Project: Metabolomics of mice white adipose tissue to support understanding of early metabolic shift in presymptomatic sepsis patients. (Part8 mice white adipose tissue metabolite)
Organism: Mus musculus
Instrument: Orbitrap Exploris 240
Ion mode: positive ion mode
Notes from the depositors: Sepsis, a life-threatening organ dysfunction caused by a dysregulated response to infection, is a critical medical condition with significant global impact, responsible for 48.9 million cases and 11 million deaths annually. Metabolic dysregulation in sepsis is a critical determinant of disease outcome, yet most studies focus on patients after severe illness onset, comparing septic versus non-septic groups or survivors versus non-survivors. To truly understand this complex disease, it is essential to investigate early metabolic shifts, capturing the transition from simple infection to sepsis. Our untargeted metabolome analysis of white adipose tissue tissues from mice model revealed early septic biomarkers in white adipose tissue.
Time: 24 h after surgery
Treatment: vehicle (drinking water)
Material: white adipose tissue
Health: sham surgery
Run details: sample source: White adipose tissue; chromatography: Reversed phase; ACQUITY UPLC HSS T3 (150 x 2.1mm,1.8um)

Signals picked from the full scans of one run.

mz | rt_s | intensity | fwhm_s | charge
236.162 | 456 | 9.4e5 | 3 | -
268.188 | 456 | 7.6e5 | 3 | -
833.442 | 456 | 6.8e5 | 3 | -
729.200 | 456 | 6.7e5 | 3 | -
207.138 | 457 | 2.1e6 | 3 | -
247.130 | 457 | 8.7e5 | 3 | -
216.196 | 457 | 8.7e5 | 3 | -
203.128 | 458 | 1.1e6 | 3 | -
221.117 | 458 | 8.2e5 | 3 | -
461.291 | 458 | 7.6e5 | 3 | -
181.122 | 458 | 9.7e5 | 3 | -
483.304 | 458 | 9.4e5 | 3 | 2
505.317 | 458 | 8.4e5 | 3 | -
246.243 | 459 | 6.0e6 | 3 | 1
527.330 | 459 | 7.5e5 | 3 | 2
87.044 | 460 | 2.8e6 | 3 | -
223.133 | 460 | 2.0e6 | 3 | -
205.143 | 460 | 1.4e6 | 3 | -
381.254 | 460 | 1.1e6 | 3 | -
205.122 | 460 | 9.5e5 | 3 | -
241.141 | 460 | 6.8e5 | 3 | -
332.161 | 461 | 2.3e6 | 3 | 1
257.222 | 461 | 1.2e6 | 3 | -
315.134 | 461 | 7.6e5 | 3 | -
337.116 | 461 | 6.8e5 | 3 | -
384.296 | 462 | 1.2e6 | 5 | -
163.075 | 462 | 1.0e6 | 4 | -
367.269 | 462 | 9.2e5 | 5 | -
259.238 | 463 | 1.9e6 | 3 | -
226.180 | 464 | 1.3e7 | 3 | 1
244.191 | 464 | 5.4e6 | 3 | -
251.128 | 464 | 2.3e6 | 4 | -
266.173 | 464 | 2.3e6 | 3 | -
217.122 | 464 | 1.9e6 | 3 | -
257.115 | 464 | 8.4e5 | 3 | -
233.117 | 464 | 2.0e6 | 4 | -
495.224 | 464 | 1.2e6 | 3 | -
299.062 | 464 | 8.5e5 | 3 | -
378.212 | 465 | 1.2e6 | 3 | -
113.060 | 465 | 1.1e6 | 5 | -
304.175 | 465 | 9.7e5 | 3 | -
228.196 | 466 | 7.5e7 | 3 | 1
282.204 | 466 | 1.8e7 | 3 | 1
211.169 | 466 | 6.0e6 | 3 | 1
193.159 | 466 | 6.0e6 | 3 | 1
175.148 | 466 | 3.5e6 | 3 | 1
229.180 | 466 | 2.7e6 | 4 | 1
177.055 | 466 | 1.3e6 | 3 | -
298.178 | 466 | 1.3e6 | 3 | -
242.212 | 466 | 9.3e5 | 4 | -
250.178 | 466 | 2.5e7 | 4 | 1
163.112 | 466 | 2.2e7 | 3 | 1
135.080 | 466 | 4.2e6 | 3 | -
235.133 | 466 | 2.7e6 | 7 | 1
266.152 | 466 | 2.5e6 | 4 | 1
107.049 | 466 | 2.0e6 | 3 | -
243.195 | 466 | 1.5e6 | 3 | -
821.669 | 466 | 8.8e5 | 5 | -
890.059 | 466 | 7.9e5 | 4 | -
227.212 | 466 | 7.3e5 | 3 | -
890.224 | 466 | 7.0e5 | 3 | -
832.509 | 466 | 6.9e5 | 3 | -
109.101 | 467 | 1.5e6 | 4 | -
821.593 | 467 | 1.2e6 | 3 | -
821.747 | 467 | 9.8e5 | 3 | -
763.052 | 467 | 9.6e5 | 4 | -
889.893 | 467 | 8.8e5 | 4 | -
762.837 | 467 | 8.7e5 | 3 | -
821.516 | 467 | 8.3e5 | 4 | -
821.360 | 467 | 7.3e5 | 3 | -
241.177 | 467 | 7.2e5 | 3 | -
762.909 | 468 | 1.1e6 | 5 | -
821.438 | 468 | 8.3e5 | 3 | -
798.422 | 468 | 6.9e5 | 3 | -
249.149 | 469 | 3.4e6 | 7 | -
346.222 | 469 | 8.7e5 | 3 | -
219.138 | 469 | 8.0e5 | 4 | -
859.685 | 469 | 7.8e5 | 3 | -
87.080 | 469 | 2.3e7 | 8 | -
289.141 | 469 | 7.6e5 | 7 | -
223.064 | 470 | 2.1e7 | 3 | -
263.056 | 470 | 3.3e6 | 3 | -
224.062 | 470 | 2.7e6 | 3 | -
225.061 | 470 | 2.2e6 | 3 | -
448.218 | 470 | 1.9e6 | 3 | -
225.043 | 470 | 8.2e5 | 3 | -
265.104 | 471 | 1.0e6 | 3 | -
170.154 | 471 | 7.7e5 | 3 | -
237.157 | 471 | 6.8e5 | 3 | -
158.154 | 472 | 5.2e6 | 3 | -
317.243 | 472 | 6.7e5 | 3 | -
87.080 | 473 | 2.6e7 | 3 | -
327.008 | 473 | 2.0e7 | 3 | 1
251.000 | 473 | 5.8e6 | 4 | 1
331.002 | 473 | 5.8e6 | 3 | 1
174.992 | 473 | 1.5e6 | 3 | -
534.255 | 473 | 1.2e6 | 3 | -
348.990 | 473 | 6.6e5 | 3 | -
350.987 | 473 | 6.5e5 | 3 | -
73.065 | 474 | 8.4e6 | 47 | -
393.286 | 475 | 1.1e7 | 3 | 1
376.259 | 475 | 3.8e6 | 3 | 1
202.180 | 476 | 8.0e5 | 3 | -
620.291 | 477 | 7.9e5 | 3 | -
225.149 | 478 | 2.1e6 | 3 | -
239.162 | 479 | 5.2e6 | 3 | 1
83.086 | 479 | 4.9e6 | 3 | -
199.169 | 479 | 4.2e6 | 3 | 1
81.070 | 479 | 1.4e6 | 3 | -
139.148 | 479 | 1.3e6 | 3 | -
177.127 | 479 | 7.8e5 | 3 | -
339.345 | 480 | 2.3e6 | 20 | 1
87.080 | 481 | 2.9e7 | 10 | -
360.324 | 481 | 2.8e6 | 20 | 1
209.154 | 481 | 1.5e6 | 3 | -
225.196 | 481 | 1.4e6 | 3 | -
228.269 | 481 | 8.0e5 | 4 | -
371.240 | 481 | 1.1e6 | 61 | 1
274.274 | 482 | 3.4e7 | 3 | 1
338.342 | 482 | 9.8e6 | 20 | -
72.081 | 483 | 5.4e6 | 56 | -
198.185 | 483 | 8.1e5 | 3 | -
288.290 | 484 | 9.2e5 | 7 | -
227.201 | 484 | 7.2e5 | 3 | -
415.211 | 485 | 1.8e7 | 3 | 1
432.238 | 485 | 1.0e7 | 3 | 1
302.269 | 485 | 1.1e6 | 3 | -
119.086 | 485 | 7.2e5 | 3 | -
437.193 | 485 | 6.6e5 | 3 | 1
249.206 | 485 | 1.7e6 | 4 | 1
381.298 | 485 | 1.3e6 | 12 | -
446.254 | 485 | 8.3e5 | 3 | 1
219.138 | 486 | 2.5e6 | 4 | 1
87.080 | 487 | 2.9e7 | 17 | -
230.248 | 487 | 7.7e5 | 3 | -
217.122 | 487 | 9.9e5 | 3 | -
287.269 | 488 | 1.0e7 | 3 | 1
189.112 | 488 | 7.5e5 | 3 | -
288.290 | 489 | 3.7e6 | 3 | 1
231.159 | 489 | 3.0e6 | 3 | 1
171.102 | 489 | 1.9e6 | 3 | 1
129.055 | 489 | 7.7e5 | 3 | -
430.347 | 489 | 6.5e5 | 3 | -
227.164 | 489 | 2.0e6 | 4 | 1
209.154 | 489 | 1.6e6 | 4 | 1
249.146 | 489 | 7.2e5 | 4 | -
191.143 | 490 | 4.6e6 | 3 | 1
256.227 | 490 | 3.2e6 | 4 | 1
221.117 | 490 | 1.4e6 | 3 | 1
278.209 | 490 | 1.4e6 | 4 | 1
277.180 | 490 | 1.1e6 | 3 | 1
290.269 | 490 | 1.1e6 | 3 | -
135.080 | 490 | 7.7e5 | 3 | -
172.170 | 490 | 2.4e6 | 3 | 1
279.102 | 493 | 1.4e7 | 3 | 1
101.096 | 493 | 6.1e6 | 15 | -
251.070 | 493 | 3.3e6 | 3 | 1
347.125 | 493 | 1.2e6 | 5 | 1
149.023 | 495 | 1.4e6 | 4 | -
177.055 | 495 | 7.7e5 | 3 | -
325.143 | 496 | 5.7e6 | 3 | 1
623.388 | 496 | 1.2e6 | 3 | -
111.117 | 496 | 1.0e6 | 5 | -
239.162 | 496 | 9.9e5 | 5 | -
304.300 | 496 | 9.4e5 | 3 | 1
645.401 | 496 | 7.9e5 | 3 | -
101.096 | 496 | 6.3e6 | 19 | -
557.348 | 496 | 1.6e6 | 3 | 2
535.837 | 496 | 9.6e5 | 3 | 2
579.863 | 496 | 9.5e5 | 3 | -
223.064 | 497 | 6.0e6 | 3 | -
297.082 | 497 | 2.9e6 | 3 | -
288.253 | 497 | 2.0e6 | 3 | 1
513.322 | 497 | 1.7e6 | 3 | 2
491.309 | 497 | 1.4e6 | 3 | -
315.093 | 497 | 1.2e6 | 3 | 1
469.296 | 497 | 1.1e6 | 3 | 2
337.075 | 497 | 8.0e5 | 3 | -
224.063 | 497 | 7.6e5 | 3 | -
332.120 | 497 | 7.3e5 | 3 | -
299.062 | 497 | 7.0e5 | 3 | -
447.283 | 497 | 6.8e5 | 3 | 2
288.290 | 498 | 1.6e6 | 3 | 1
268.227 | 498 | 8.5e5 | 4 | -
667.414 | 500 | 8.7e5 | 4 | 2
87.080 | 500 | 2.6e7 | 3 | -
601.374 | 500 | 2.4e6 | 3 | 2
623.388 | 500 | 1.6e6 | 4 | 2
645.401 | 500 | 1.2e6 | 3 | 2
557.348 | 501 | 3.2e6 | 3 | 2
579.361 | 501 | 2.9e6 | 4 | 2
209.190 | 501 | 1.3e6 | 3 | 1
191.179 | 501 | 1.2e6 | 4 | 1
249.183 | 501 | 1.0e6 | 4 | 1
513.322 | 502 | 3.2e6 | 3 | 2
491.309 | 502 | 3.1e6 | 3 | 2
535.335 | 502 | 3.1e6 | 4 | 2
327.078 | 502 | 2.6e6 | 3 | 1
310.201 | 502 | 7.0e5 | 3 | -
469.296 | 502 | 2.8e6 | 4 | 2
447.283 | 502 | 2.1e6 | 3 | 2
425.270 | 502 | 1.5e6 | 3 | 2
294.206 | 502 | 1.1e6 | 3 | -
876.532 | 502 | 7.8e5 | 3 | 1
744.453 | 503 | 1.9e6 | 3 | 1
231.159 | 503 | 1.7e6 | 3 | -
788.479 | 503 | 1.6e6 | 4 | 1
832.505 | 503 | 1.2e6 | 3 | 1
175.096 | 503 | 8.6e5 | 3 | -
700.427 | 504 | 2.1e6 | 3 | 1
656.401 | 504 | 2.0e6 | 4 | 1
612.374 | 504 | 1.6e6 | 3 | 1
568.348 | 504 | 1.3e6 | 3 | 1
524.322 | 504 | 9.8e5 | 3 | 1
309.206 | 504 | 2.1e6 | 3 | -
345.275 | 505 | 3.2e6 | 3 | 1
239.164 | 507 | 1.8e6 | 3 | 1
205.159 | 507 | 7.4e5 | 3 | -
310.201 | 508 | 7.5e5 | 3 | 1
324.275 | 509 | 3.2e6 | 3 | 1
291.196 | 509 | 1.2e6 | 3 | 1
331.188 | 509 | 7.8e5 | 3 | 1
343.295 | 510 | 7.9e6 | 3 | 1
365.278 | 510 | 1.6e6 | 4 | 1
240.232 | 510 | 8.6e5 | 4 | -
299.162 | 511 | 3.3e6 | 3 | 1
161.096 | 511 | 3.2e6 | 3 | 1
277.180 | 511 | 3.1e6 | 3 | 1
203.107 | 511 | 1.9e6 | 3 | 1
221.117 | 511 | 1.3e6 | 4 | 1
280.248 | 511 | 8.4e5 | 4 | -
238.144 | 511 | 6.7e5 | 3 | -
354.285 | 512 | 2.1e6 | 4 | 1
235.169 | 517 | 1.2e6 | 4 | 1
256.300 | 517 | 7.9e5 | 5 | 1
302.305 | 518 | 4.3e6 | 3 | 1
87.080 | 519 | 2.4e7 | 3 | -
245.175 | 520 | 6.2e6 | 3 | 1
115.039 | 520 | 4.7e6 | 3 | 1
267.157 | 520 | 7.7e5 | 3 | -
87.080 | 521 | 2.5e7 | 13 | -
73.065 | 521 | 7.4e6 | 11 | -
171.102 | 521 | 3.0e6 | 3 | 1
189.112 | 521 | 6.5e5 | 3 | -
315.264 | 523 | 8.0e5 | 6 | 1
72.081 | 524 | 4.9e6 | 12 | -
189.073 | 526 | 1.3e6 | 127 | -
101.096 | 527 | 5.1e6 | 9 | -
249.185 | 527 | 3.3e6 | 4 | 1
132.958 | 528 | 2.3e6 | 356 | -
451.276 | 528 | 9.8e5 | 5 | 1
202.078 | 529 | 6.0e6 | 4 | 1
841.653 | 529 | 2.8e6 | 3 | -
93.628 | 529 | 1.2e6 | 3 | -
91.849 | 529 | 8.1e5 | 3 | -
213.149 | 529 | 7.9e5 | 5 | -
430.346 | 529 | 3.4e8 | 4 | 1
842.659 | 529 | 1.6e8 | 3 | 1
825.632 | 529 | 4.0e7 | 3 | 1
377.299 | 529 | 3.5e7 | 4 | 1
847.614 | 529 | 2.4e7 | 3 | 1
359.288 | 529 | 9.7e6 | 5 | 1
395.309 | 529 | 7.5e6 | 4 | 1
358.282 | 529 | 7.3e6 | 4 | -
93.630 | 529 | 7.2e6 | 3 | -
93.741 | 529 | 3.7e6 | 3 | -
429.340 | 529 | 3.3e6 | 4 | -
879.551 | 529 | 2.5e6 | 3 | 1
467.239 | 529 | 1.8e6 | 5 | 1
376.293 | 529 | 1.8e6 | 4 | -
315.301 | 529 | 1.7e6 | 3 | -
203.086 | 529 | 1.7e6 | 3 | -
91.738 | 529 | 1.6e6 | 3 | -
863.587 | 529 | 1.6e6 | 3 | 1
413.320 | 529 | 1.0e6 | 3 | -
93.853 | 529 | 9.7e5 | 3 | -
94.180 | 529 | 8.9e5 | 3 | -
824.627 | 529 | 8.7e5 | 4 | -
868.656 | 529 | 6.8e5 | 4 | 1
87.080 | 530 | 3.0e7 | 10 | -
435.302 | 530 | 1.2e7 | 5 | 1
73.065 | 530 | 8.3e6 | 64 | -
540.269 | 530 | 2.2e6 | 5 | 1
657.428 | 530 | 6.8e5 | 3 | 2
783.552 | 531 | 1.9e6 | 3 | -
444.362 | 531 | 1.5e6 | 5 | 1
758.570 | 531 | 1.1e6 | 86 | 1
778.597 | 531 | 1.0e6 | 2 | -
349.259 | 531 | 6.9e5 | 3 | -
371.240 | 531 | 1.5e7 | 3 | 1
331.248 | 531 | 1.2e7 | 3 | 1
257.211 | 531 | 1.1e6 | 4 | 1
366.285 | 531 | 9.4e5 | 4 | -
313.143 | 532 | 7.7e6 | 3 | 1
205.086 | 532 | 5.3e6 | 5 | 1
91.054 | 532 | 3.6e6 | 3 | 1
310.310 | 532 | 1.3e6 | 9 | -
335.125 | 532 | 1.1e6 | 3 | 1
149.023 | 533 | 8.2e6 | 5 | 1
163.039 | 533 | 1.9e6 | 5 | 1
279.159 | 533 | 6.7e6 | 4 | 1
244.227 | 533 | 6.1e6 | 4 | 1
266.209 | 533 | 1.2e6 | 3 | 1
259.190 | 536 | 5.1e6 | 3 | 1
361.222 | 536 | 1.9e6 | 4 | 1
383.204 | 536 | 8.2e5 | 4 | 1
129.055 | 536 | 6.9e5 | 3 | -
200.201 | 537 | 1.2e7 | 3 | 1
389.112 | 537 | 2.9e6 | 3 | 1
297.082 | 537 | 2.6e6 | 3 | -
222.183 | 537 | 1.5e6 | 3 | -
223.064 | 537 | 1.1e6 | 3 | -
167.055 | 537 | 7.1e5 | 3 | -
87.080 | 538 | 2.7e7 | 10 | -
149.023 | 539 | 1.7e7 | 3 | 1
279.159 | 539 | 1.4e7 | 3 | 1
205.086 | 539 | 1.3e7 | 4 | 1
163.039 | 539 | 4.4e6 | 3 | 1
301.141 | 539 | 3.3e6 | 3 | 1
185.117 | 541 | 2.1e6 | 4 | -
271.227 | 542 | 1.6e6 | 5 | 1
285.242 | 542 | 8.4e5 | 5 | 1
297.204 | 544 | 2.7e6 | 3 | 1
275.222 | 544 | 7.1e5 | 4 | -
257.211 | 544 | 4.0e6 | 5 | 1
191.086 | 544 | 2.9e6 | 4 | 1
233.190 | 544 | 1.5e6 | 4 | 1
275.258 | 544 | 7.0e5 | 4 | -
349.258 | 545 | 1.5e7 | 4 | 1
366.285 | 545 | 1.1e7 | 5 | 1
380.301 | 545 | 2.0e6 | 5 | 1
719.492 | 545 | 7.5e5 | 3 | 1
392.281 | 545 | 6.6e5 | 6 | -
371.240 | 546 | 7.1e7 | 5 | 1
331.248 | 546 | 4.4e7 | 5 | 1
87.080 | 546 | 2.8e7 | 14 | -
387.214 | 546 | 3.9e6 | 5 | 1
321.166 | 547 | 7.4e5 | 4 | -
200.201 | 548 | 1.3e6 | 5 | -
416.367 | 548 | 2.9e6 | 4 | 1
363.320 | 548 | 7.1e5 | 3 | 1
247.227 | 550 | 8.0e5 | 7 | 1
440.268 | 552 | 2.6e6 | 4 | 1
423.241 | 552 | 6.8e5 | 3 | 1
336.311 | 552 | 2.5e6 | 4 | 1
443.205 | 552 | 2.3e6 | 4 | 1
421.223 | 552 | 1.5e6 | 4 | 1
291.253 | 552 | 1.3e6 | 8 | 1
416.268 | 552 | 1.2e6 | 4 | 1
319.284 | 552 | 9.6e5 | 4 | 1
459.179 | 552 | 9.3e5 | 4 | 1
326.378 | 552 | 8.3e5 | 4 | 1
273.185 | 554 | 1.4e6 | 5 | 1
394.280 | 556 | 1.2e6 | 5 | 1
297.204 | 556 | 4.3e7 | 4 | 1
257.211 | 556 | 2.7e7 | 4 | 1
275.222 | 556 | 2.0e7 | 4 | 1
399.235 | 556 | 3.6e6 | 5 | 1
571.418 | 556 | 2.6e6 | 3 | 1
313.178 | 556 | 2.4e6 | 4 | 1
183.174 | 556 | 2.3e6 | 4 | 1
359.243 | 556 | 2.0e6 | 4 | 1
292.248 | 556 | 1.6e6 | 4 | 1
310.238 | 557 | 6.7e5 | 3 | -
460.294 | 558 | 3.7e6 | 4 | 1
380.337 | 558 | 3.6e6 | 4 | 1
97.076 | 558 | 1.4e6 | 368 | -
268.227 | 558 | 1.2e6 | 4 | 1
487.231 | 558 | 1.2e6 | 4 | 1
465.249 | 558 | 1.1e6 | 4 | 1
191.179 | 558 | 9.5e5 | 4 | 1
363.310 | 558 | 7.5e5 | 4 | -
251.201 | 558 | 4.0e6 | 4 | 1
424.363 | 562 | 4.4e6 | 4 | 1
504.320 | 562 | 3.4e6 | 4 | 1
376.342 | 565 | 5.0e6 | 10 | 1
427.267 | 565 | 3.1e6 | 5 | 1
397.271 | 565 | 1.9e6 | 12 | 1
422.311 | 565 | 1.9e6 | 4 | 1
390.358 | 565 | 8.7e5 | 10 | 1
405.285 | 565 | 8.5e5 | 5 | 1
381.298 | 566 | 2.1e7 | 12 | 1
359.316 | 566 | 1.6e7 | 10 | 1
101.096 | 566 | 5.7e6 | 134 | -
341.305 | 566 | 4.9e6 | 10 | 1
468.389 | 566 | 4.6e6 | 4 | 1
548.346 | 566 | 1.8e6 | 4 | 1
739.606 | 566 | 1.1e6 | 8 | 1
87.080 | 567 | 2.8e7 | 9 | -
371.327 | 568 | 2.9e6 | 4 | 1
675.419 | 568 | 6.9e5 | 7 | 2
653.406 | 569 | 1.0e6 | 5 | 2
512.416 | 570 | 2.8e6 | 4 | 1
592.373 | 570 | 1.4e6 | 4 | 1
631.393 | 570 | 1.4e6 | 6 | 2
609.379 | 571 | 1.7e6 | 7 | 2
258.243 | 571 | 1.0e6 | 6 | 1
587.366 | 572 | 2.1e6 | 5 | 2
565.353 | 573 | 2.4e6 | 8 | 2
87.080 | 573 | 2.7e7 | 4 | -
